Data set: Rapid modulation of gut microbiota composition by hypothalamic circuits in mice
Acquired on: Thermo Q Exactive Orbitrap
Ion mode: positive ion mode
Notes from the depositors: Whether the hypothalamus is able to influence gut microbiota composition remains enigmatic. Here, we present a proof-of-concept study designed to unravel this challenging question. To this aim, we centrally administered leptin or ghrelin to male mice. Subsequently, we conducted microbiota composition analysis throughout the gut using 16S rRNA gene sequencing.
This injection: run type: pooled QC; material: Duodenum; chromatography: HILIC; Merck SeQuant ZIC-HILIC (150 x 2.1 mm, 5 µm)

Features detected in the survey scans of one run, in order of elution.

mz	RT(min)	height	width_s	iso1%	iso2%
100.0840	5.40	8.8e4	16	-	-
124.1121	5.40	8.4e4	13	-	-
85.0254	5.40	6.6e4	19	-	-
412.3057	5.40	6.4e4	10	-	-
550.3511	5.40	4.9e4	16	-	-
272.2946	5.40	4.2e4	19	-	-
564.3590	5.40	3.1e4	36	-	-
165.1022	5.40	2.8e4	98	-	-
389.2571	5.40	2.7e4	98	-	-
532.9901	5.40	2.3e4	19	-	-
133.5804	5.40	2.2e4	19	-	-
69.0690	5.40	2.1e4	19	-	-
394.2948	5.45	7.2e5	16	25	-
200.1644	5.45	2.2e5	13	-	-
533.3588	5.45	1.4e5	32	-	-
400.3693	5.45	1.4e5	13	-	-
92.0022	5.45	9.1e4	19	-	-
384.3118	5.45	6.5e4	19	-	-
85.0262	5.45	6.0e4	29	-	-
95.0634	5.45	5.2e4	94	-	-
156.0589	5.45	4.6e4	19	-	-
60.0795	5.45	3.1e4	26	-	-
266.1742	5.45	2.3e4	16	-	-
408.3104	5.45	2.2e4	49	-	-
118.1225	5.45	2.1e4	36	-	-
358.2696	5.45	2.1e4	32	-	-
480.2772	5.50	8.5e5	36	28	4
386.3260	5.50	8.1e5	16	25	-
180.1018	5.50	4.6e5	13	-	-
536.3250	5.50	2.2e5	36	-	-
170.1175	5.50	1.1e5	19	-	-
392.2790	5.50	9.6e4	26	-	-
133.3296	5.50	6.8e4	32	-	-
111.0917	5.50	3.3e4	91	-	-
137.1073	5.50	2.6e4	19	-	-
570.3239	5.50	2.2e4	13	-	-
82.0483	5.56	5.1e5	16	12	17
462.2665	5.56	8.8e4	36	-	-
498.2881	5.61	7.0e5	39	28	-
154.1225	5.61	6.0e4	19	-	-
